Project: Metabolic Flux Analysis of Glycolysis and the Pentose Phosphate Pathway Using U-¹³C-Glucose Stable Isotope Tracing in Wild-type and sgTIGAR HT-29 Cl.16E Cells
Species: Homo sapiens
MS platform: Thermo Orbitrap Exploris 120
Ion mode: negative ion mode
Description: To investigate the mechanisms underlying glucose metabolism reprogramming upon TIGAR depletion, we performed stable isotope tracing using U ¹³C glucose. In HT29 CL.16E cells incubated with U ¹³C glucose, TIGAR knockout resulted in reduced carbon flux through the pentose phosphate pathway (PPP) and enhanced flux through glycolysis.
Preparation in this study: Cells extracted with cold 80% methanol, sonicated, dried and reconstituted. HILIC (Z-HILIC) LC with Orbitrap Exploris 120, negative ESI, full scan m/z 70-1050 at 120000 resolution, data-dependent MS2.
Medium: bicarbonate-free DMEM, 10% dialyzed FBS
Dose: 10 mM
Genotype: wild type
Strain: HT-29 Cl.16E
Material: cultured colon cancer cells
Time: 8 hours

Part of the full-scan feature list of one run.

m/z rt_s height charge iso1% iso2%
882.7649 229 1.3e6 1 22 -
310.9344 229 8.0e5 - - -
534.9226 229 5.9e5 - - -
396.9794 229 2.8e5 - - -
606.8623 229 2.5e5 - - -
256.9722 229 2.4e5 - - -
312.9325 229 2.2e5 - - -
1041.7842 229 1.9e5 - - -
940.8066 229 1.9e6 - - -
508.8867 229 2.9e5 - - -
984.7388 229 2.8e5 - - -
215.0335 229 2.2e5 - - -
686.8109 229 1.7e6 1 19 55
942.8049 229 1.5e6 1 24 35
588.8340 229 1.2e6 - - -
650.8715 229 1.1e6 1 22 -
786.7862 229 9.0e5 1 21 29
980.7416 229 8.7e5 - - -
604.8653 229 5.8e5 - - -
72.0975 229 3.1e5 - - -
494.9566 229 2.6e5 - - -
623.8348 229 2.3e5 - - -
749.8529 229 2.0e5 - - -
983.7429 229 1.9e5 - - -
784.7880 229 1.6e6 - - -
728.8790 229 1.4e6 1 18 50
884.7632 229 9.3e5 1 19 30
552.8944 229 8.3e5 1 14 -
408.9113 229 8.2e5 - - -
71.8755 229 7.4e5 - - -
846.8263 229 7.4e5 1 23 24
632.8996 229 7.2e5 - - -
1038.7835 229 7.0e5 1 39 -
826.8561 229 6.9e5 - - -
142.9752 229 4.2e5 - - -
299.0025 229 3.0e5 - - -
690.8076 229 2.8e5 - - -
436.9062 229 2.7e5 - - -
926.8311 229 2.6e5 - - -
532.9250 230 1.8e6 - - -
203.0866 230 1.2e6 - - -
941.8098 230 4.8e5 - - -
490.8570 230 3.8e5 - - -
82.7619 230 3.7e5 - - -
410.9098 230 2.3e5 - - -
93.6484 230 2.0e5 - - -
240.9522 230 2.0e5 - - -
128.0354 230 1.8e6 - - -
152.9958 230 1.3e6 - - -
748.8489 230 9.2e5 - - -
506.8883 230 6.8e5 1 11 -
982.7403 230 6.7e5 - - -
590.8319 230 6.2e5 1 18 14
201.0710 230 4.2e5 - - -
981.7440 230 3.6e5 - - -
338.9291 230 2.9e5 - - -
1042.7808 230 2.1e5 - - -
436.9458 230 7.7e5 - - -
828.8543 230 4.4e5 1 38 -
631.9052 230 3.3e5 - - -
139.9756 230 2.4e5 - - -
827.8591 230 2.3e5 - - -
392.8800 230 2.0e5 - - -
785.7911 231 3.3e5 - - -
250.9728 231 4.3e5 - - -
642.8808 231 2.3e5 - - -
453.8964 231 2.0e5 - - -
544.9040 231 2.3e5 - - -
156.0060 231 6.2e5 - - -
337.9744 231 3.7e5 1 22 -
446.9268 231 3.0e5 - - -
120.0316 232 2.6e5 - - -
78.9590 232 2.3e5 - - -
768.8141 232 4.6e5 - - -
435.9513 232 4.0e5 - - -
614.9280 233 3.5e5 1 18 36
866.7912 233 2.9e5 - - -
964.7676 233 2.0e5 - - -
201.0255 233 1.3e6 - - -
320.9970 233 7.8e5 1 10 -
418.9741 233 5.7e5 - - -
516.9511 233 3.8e5 - - -
572.8602 233 2.8e5 - - -
712.9050 233 2.7e5 1 19 33
211.0823 233 2.6e5 - - -
130.0874 234 6.4e5 1 9 -
118.0412 234 5.6e5 - - -
161.0455 234 4.4e5 - - -
670.8372 234 4.5e5 1 16 45
259.0226 234 2.3e5 - - -
89.0244 234 1.9e6 - - -
92.0345 234 1.1e6 - - -
118.0412 234 7.6e5 - - -
119.0170 234 4.4e5 - - -
223.0200 234 4.2e5 1 10 -
74.0239 234 2.9e5 - - -
265.0427 234 2.8e5 - - -
770.8122 234 2.0e5 1 21 -
167.0657 235 8.1e5 - - -
113.0244 235 7.2e5 1 6 -
161.0455 235 6.6e5 1 7 -
118.0510 235 6.6e5 - - -
85.0043 235 6.3e5 - - -
399.1507 235 5.5e5 1 19 -
85.0295 235 4.2e5 - - -
89.0429 235 3.5e5 - - -
322.1353 235 3.1e5 - - -
71.0139 235 2.3e5 - - -
409.0754 235 2.0e5 - - -
311.0984 235 2.8e5 1 12 -
92.0345 235 1.1e6 - - -
159.9654 235 5.3e5 - - -
752.8401 235 2.0e5 - - -
221.0307 235 1.1e6 1 7 -
119.0170 235 5.0e5 1 7 -
235.9737 235 3.2e5 - - -
114.0561 236 5.2e5 - - -
83.0251 236 2.4e5 - - -
134.0472 237 3.5e5 - - -
159.9654 237 5.4e5 - - -
168.9894 237 5.1e5 - - -
242.0435 238 3.6e5 1 9 -
116.9725 238 3.6e5 - - -
654.8633 238 2.2e5 - - -
173.0568 238 1.9e5 - - -
217.0030 239 5.4e5 - - -
159.9654 239 4.9e5 - - -
134.0472 239 3.1e5 - - -
143.9915 240 3.5e5 - - -
162.9399 241 2.9e5 - - -
92.0345 241 8.9e5 - - -
172.9579 241 2.4e5 - - -
146.9660 242 6.4e5 - - -
168.9894 242 5.2e5 - - -
179.0561 242 3.5e5 - - -
154.9474 242 3.4e5 - - -
168.9893 243 5.4e5 - - -
228.0280 243 3.6e5 1 8 9
231.0025 243 4.9e5 1 7 7
154.0623 243 4.6e5 - - -
114.0561 243 4.4e5 - - -
149.0456 243 4.2e5 1 7 -
134.0472 243 3.0e5 - - -
299.0651 243 2.5e5 - - -
215.0286 244 1.4e6 1 6 -
212.0540 244 9.4e5 1 10 -
283.0912 244 3.9e5 1 14 -
116.0717 244 3.0e5 - - -
188.0096 244 2.9e5 1 10 31
116.9725 244 4.1e5 - - -
168.9894 245 5.5e5 - - -
124.0074 245 5.0e5 - - -
119.9470 245 1.9e5 - - -
146.9660 245 7.5e5 - - -
77.0155 246 9.3e5 - - -
167.0211 246 1.9e6 1 6 -
224.0209 246 7.3e5 - - -
220.0075 246 3.2e5 - - -
194.9059 246 2.2e5 - - -
221.9844 246 2.2e5 - - -
126.0032 246 8.9e5 - - -
79.9573 246 5.4e5 - - -
224.9589 246 5.1e5 - - -
300.0395 246 2.9e5 1 13 -
215.0398 246 2.3e5 - - -
347.0750 246 2.1e5 - - -
92.0345 247 9.4e5 - - -
116.0717 247 3.7e5 - - -
128.0353 247 1.6e6 - - -
75.0088 247 1.2e6 - - -
134.8947 247 8.4e5 - - -
293.0328 247 5.8e5 - - -
596.9451 247 4.1e5 - - -
134.0473 247 3.2e5 - - -
221.9658 247 3.0e5 - - -
449.9485 247 2.2e5 - - -
433.9745 247 5.7e5 - - -
574.9632 247 3.2e5 - - -
133.0143 247 3.2e5 - - -
743.9419 247 2.1e5 - - -
602.9999 247 2.1e5 - - -
134.8947 248 1.3e6 - - -
168.9894 248 6.1e5 - - -
138.0400 248 5.5e5 - - -
121.0328 248 4.8e5 - - -
136.8917 248 4.5e5 - - -
537.0073 248 4.3e5 1 23 27
179.0561 248 3.9e5 - - -
411.9926 248 3.2e5 - - -
505.1063 248 2.6e5 - - -
440.0293 248 2.6e5 - - -
809.0186 248 2.1e5 - - -
256.2363 248 1.9e5 - - -
560.9850 248 1.8e5 - - -
249.0221 248 1.7e6 - - -
128.0353 248 1.6e6 - - -
521.0331 248 7.3e5 - - -
580.9712 248 6.6e5 - - -
116.9286 248 5.6e5 - - -
558.9892 248 5.6e5 - - -
499.0515 248 5.0e5 - - -
209.1547 248 4.7e5 1 16 -
374.0366 248 4.5e5 - - -
117.0194 248 4.0e5 - - -
199.0386 248 2.6e5 - - -
771.0624 248 2.4e5 - - -
630.1217 248 2.4e5 - - -
158.9391 248 2.3e5 - - -
90.0552 248 2.1e5 - - -
193.0822 248 2.0e5 - - -
755.1354 248 2.0e5 - - -
543.0152 248 5.4e5 - - -
396.0186 248 4.2e5 - - -
112.9856 248 3.5e5 - - -
253.1445 248 2.6e5 - - -
164.0717 248 2.4e5 - - -
89.0519 248 2.2e5 - - -
777.1173 248 2.1e5 - - -
125.0068 248 1.6e6 - - -
418.0006 248 1.2e6 - - -
564.9972 248 1.0e6 - - -
125.0045 248 7.3e5 - - -
711.9937 248 3.3e5 - - -
587.0260 248 2.7e5 - - -
106.9808 248 2.5e5 - - -
374.0940 248 2.4e5 - - -
734.0223 248 1.9e5 - - -
235.0367 249 2.0e6 - - -
282.0267 249 1.3e6 - - -
424.0552 249 7.6e5 - - -
430.1099 249 4.2e5 - - -
259.0480 249 4.1e5 - - -
181.9659 249 3.5e5 - - -
119.0170 249 3.0e5 - - -
81.9531 249 2.9e5 - - -
74.0239 249 2.0e5 - - -
435.0098 249 9.3e5 - - -
241.0915 249 6.6e5 - - -
85.0043 249 5.1e5 - - -
114.0561 249 4.4e5 - - -
167.0655 249 4.3e5 - - -
161.0454 249 3.0e5 - - -
93.0546 249 2.2e5 - - -
498.0554 249 1.2e6 - - -
112.0516 249 1.1e6 - - -
172.0499 249 8.7e5 - - -
993.0838 250 1.7e6 - - -
118.9695 250 1.7e6 - - -
950.0923 250 1.5e6 - - -
944.0370 250 1.5e6 - - -
662.0616 250 1.1e6 - - -
402.9999 250 7.0e5 - - -
143.9913 250 6.9e5 - - -
454.0154 250 4.7e5 - - -
854.9999 250 1.3e6 - - -
198.9755 250 1.4e6 - - -
364.9788 250 1.3e6 - - -
485.0035 250 1.1e6 - - -
937.0031 250 7.4e5 - - -
96.7570 250 6.7e5 - - -
282.9757 251 1.4e6 - - -
692.9911 251 1.4e6 - - -
373.0105 251 1.3e6 - - -
607.1042 251 1.0e6 - - -
1031.0271 251 1.0e6 - - -
882.0524 251 8.5e5 - - -
990.0253 251 8.0e5 - - -
554.0402 251 1.9e6 - - -
619.0196 251 1.6e6 - - -
537.0168 251 1.6e6 - - -
772.9970 251 1.6e6 - - -
106.7838 251 1.6e6 - - -
470.0216 251 1.1e6 - - -
117.2580 251 5.7e5 - - -
718.0463 251 1.8e6 - - -
127.0013 251 1.5e6 - - -
76.2560 251 6.8e5 - - -
783.0263 251 6.0e5 - - -
1020.0844 251 1.9e6 - - -
800.0493 251 1.5e6 - - -
701.0223 251 1.4e6 - - -
528.9847 251 1.3e6 - - -
446.9817 251 1.2e6 - - -
291.0075 252 1.4e6 - - -
857.0813 252 1.2e6 - - -
610.9879 252 1.2e6 - - -
141.0346 252 6.5e5 - - -
455.0136 252 1.4e6 - - -
607.0951 252 1.2e6 - - -
88.6722 252 9.9e5 - - -
1045.0553 252 8.5e5 - - -
140.9990 252 7.0e5 - - -
469.0501 252 1.5e6 - - -
158.2599 252 6.5e5 - - -
203.0741 253 1.2e6 - - -
472.0370 253 1.2e6 - - -
534.0172 253 5.1e5 - - -
891.0252 253 1.8e6 - - -
973.5292 253 1.7e6 - - -
96.7570 253 7.5e5 - - -
97.7837 253 5.9e5 - - -
390.0336 254 1.4e6 - - -
211.0013 254 1.2e6 - - -
607.1065 254 9.8e5 - - -
986.0116 254 1.8e6 - - -
633.0692 254 1.9e6 - - -
932.5279 254 1.1e6 - - -
469.0498 254 1.9e6 - - -
715.0796 254 1.6e6 - - -
983.2306 254 5.8e5 - - -
178.7610 255 5.2e5 - - -
591.0245 255 1.2e6 - - -
96.7569 255 6.8e5 - - -
1014.5310 255 1.9e6 - - -
921.0487 255 1.3e6 - - -
990.0238 255 6.4e5 - - -
961.0017 255 5.4e5 - - -
904.0086 255 1.5e6 - - -
879.5463 256 1.4e6 - - -
891.5264 256 1.2e6 - - -
1015.0328 256 9.7e5 - - -
974.0310 256 9.7e5 - - -
1026.0098 256 9.3e5 - - -
1043.5520 256 1.7e6 - - -
962.5505 256 7.2e5 - - -
469.0011 256 6.9e5 - - -
575.9970 256 7.5e5 - - -
980.0457 256 4.4e5 - - -
932.0262 257 1.9e6 1 55 -
469.0116 257 1.2e6 - - -
446.9817 257 8.8e5 - - -
983.2557 257 7.0e5 - - -
137.7589 257 6.2e5 - - -
850.0236 257 8.9e5 - - -
1045.0557 257 6.4e5 - - -
387.0122 257 1.9e6 - - -
97.6723 257 1.8e6 - - -
141.1309 257 5.7e5 - - -
551.0679 257 8.4e5 - - -
469.0511 258 1.3e6 - - -
977.0205 258 5.8e5 - - -
740.0030 258 1.2e6 - - -
387.0426 258 1.8e6 - - -
198.9755 258 8.0e5 - - -
76.2561 258 6.1e5 - - -
364.9787 258 5.3e5 - - -
492.9903 259 1.9e6 - - -
846.0396 259 1.8e6 1 31 -
272.0186 259 1.7e6 - - -
928.0419 259 1.1e6 - - -
854.9997 259 5.6e5 - - -
305.0115 259 1.7e6 - - -
813.0153 259 1.6e6 - - -
345.0155 259 1.3e6 - - -
591.0245 259 9.5e5 - - -
657.9998 259 9.0e5 - - -
263.0125 259 6.7e5 - - -
607.1049 259 6.6e5 - - -
944.0068 260 1.3e6 - - -
650.0128 260 8.8e5 - - -
1010.0450 260 6.0e5 - - -
692.9911 260 5.7e5 - - -
568.0093 260 5.6e5 - - -
732.0159 260 7.7e5 - - -
983.2788 260 3.6e5 - - -
780.0008 260 6.2e5 - - -
949.0205 260 5.5e5 - - -
328.9844 260 5.4e5 - - -
741.0048 260 5.3e5 - - -
241.0928 260 4.5e5 - - -
365.0314 260 4.4e5 - - -
137.7590 260 4.2e5 - - -
485.0032 261 1.4e6 - - -
1015.0316 261 7.4e5 - - -
447.0349 261 6.6e5 - - -
987.0131 261 5.1e5 - - -
223.0127 261 8.4e5 - - -
141.0068 261 3.4e5 - - -
223.0142 261 5.1e5 - - -
611.0723 261 4.0e5 - - -
862.0038 262 1.1e6 - - -
402.9999 262 9.4e5 - - -
983.3047 262 3.2e5 - - -
509.0216 262 1.8e6 - - -
427.0186 262 1.1e6 - - -
1026.0098 262 1.1e6 - - -
903.5078 262 6.7e5 - - -
307.9975 262 6.6e5 - - -
996.9894 262 6.2e5 - - -
283.0285 262 6.2e5 - - -
423.1121 262 4.0e5 - - -
141.0256 262 3.2e5 - - -
109.4462 262 2.1e5 - - -
933.0286 263 3.5e5 - - -
141.0284 263 3.5e5 - - -
141.1309 263 3.2e5 - - -
780.5022 263 3.3e5 - - -
203.0231 263 2.5e5 - - -
341.1089 263 1.9e6 - - -
305.0353 263 7.3e5 - - -
